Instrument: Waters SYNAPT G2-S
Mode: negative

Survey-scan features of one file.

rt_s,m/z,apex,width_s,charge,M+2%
825,556.804,8.4e2,28,-,-
825,211.907,8.3e2,36,-,-
825,350.853,8.0e2,33,-,-
825,482.803,6.9e2,25,-,-
825,225.895,6.1e2,36,-,-
825,605.743,5.9e2,36,-,-
825,395.775,5.8e2,28,-,-
825,218.867,5.7e2,33,-,-
825,595.691,5.7e2,23,-,-
825,618.773,5.1e2,33,-,-
825,148.900,5.1e2,33,-,-
825,191.935,4.8e2,36,-,-
825,463.760,4.7e2,28,-,-
825,206.971,4.6e2,36,-,-
825,407.808,4.4e2,28,-,-
825,342.820,4.1e2,28,-,-
825,428.788,4.0e2,39,-,-
825,205.933,3.8e2,44,-,-
825,392.841,3.7e2,20,-,-
825,537.759,3.7e2,16,-,-
825,308.860,3.6e2,41,-,-
825,369.856,3.5e2,20,-,-
825,452.805,3.0e2,31,-,-
825,416.837,3.0e2,33,-,-
825,595.795,2.7e2,60,-,-
825,250.837,2.7e2,56,-,-
825,162.933,2.4e2,44,-,-
825,524.768,1.9e2,33,-,-
825,592.718,1.8e2,33,-,-
825,575.747,1.7e2,31,-,-
828,143.935,1.1e3,28,-,-
828,161.925,9.0e2,48,-,-
828,294.826,7.2e2,40,-,-
828,418.839,5.8e2,36,-,-
828,346.835,4.8e2,23,-,-
828,394.886,4.3e2,43,-,-
828,354.830,3.9e2,28,-,-
828,576.749,3.2e2,39,-,-
828,392.775,3.0e2,43,-,-
828,260.861,3.0e2,33,-,-
828,375.837,2.8e2,36,-,-
828,265.823,2.8e2,31,-,-
828,303.910,2.7e2,31,-,-
828,264.869,2.6e2,20,-,-
828,379.813,2.5e2,28,-,-
828,197.900,2.3e2,43,-,-
833,167.917,1.2e3,36,-,-
833,492.796,9.1e2,48,1,-
833,311.829,4.1e2,31,-,-
833,531.747,4.0e2,36,-,-
833,478.761,3.8e2,28,-,-
833,388.795,3.4e2,39,-,-
833,496.773,3.2e2,31,-,-
833,591.716,2.7e2,23,-,-
833,426.800,2.2e2,28,-,-
833,563.714,2.2e2,31,-,-
833,357.869,2.1e2,28,-,-
833,276.853,1.9e2,28,-,-
833,660.703,1.8e2,36,-,-
833,151.896,1.3e2,33,-,-
836,365.881,1.4e3,39,-,-
836,371.895,1.1e3,56,-,-
836,291.880,9.3e2,51,-,-
836,237.905,6.2e2,67,-,-
836,595.688,3.4e2,33,-,-
836,410.807,3.0e2,39,-,-
836,244.877,2.7e2,56,-,-
836,509.763,1.5e2,28,-,-
841,574.748,4.6e2,39,-,-
841,582.764,4.0e2,20,-,-
841,248.900,2.0e2,28,-,-
845,271.872,7.9e2,60,-,-
845,193.916,4.2e2,28,-,-
845,692.776,2.4e2,28,-,-
845,491.799,2.3e2,23,-,-
845,611.766,2.0e2,48,-,-
845,274.881,1.5e2,33,-,-
845,315.880,1.3e2,44,-,-
849,212.002,5.0e2,24,-,-
849,307.888,4.3e2,52,-,-
849,359.868,3.2e2,36,-,-
849,147.934,2.3e2,44,-,-
849,556.743,2.3e2,41,-,-
849,273.889,2.0e2,47,-,-
849,188.008,1.8e2,47,-,-
849,556.813,1.8e2,20,-,-
849,444.858,1.7e2,64,-,-
853,245.893,4.3e2,48,-,-
853,398.855,2.7e2,31,-,-
853,529.783,2.5e2,28,-,-
853,511.845,2.3e2,32,-,-
853,430.766,2.1e2,31,-,-
856,241.881,4.2e2,56,-,-
856,303.843,1.3e2,28,-,-
861,172.991,3.9e2,36,-,-
861,363.886,2.8e2,24,-,-
861,248.897,2.5e2,28,-,-
861,391.819,1.7e2,28,-,-
864,261.850,2.5e2,36,-,-
864,476.830,2.0e2,31,-,-
872,306.914,2.6e2,21,-,-
872,710.721,1.3e2,28,-,-
881,663.779,1.2e2,31,-,-
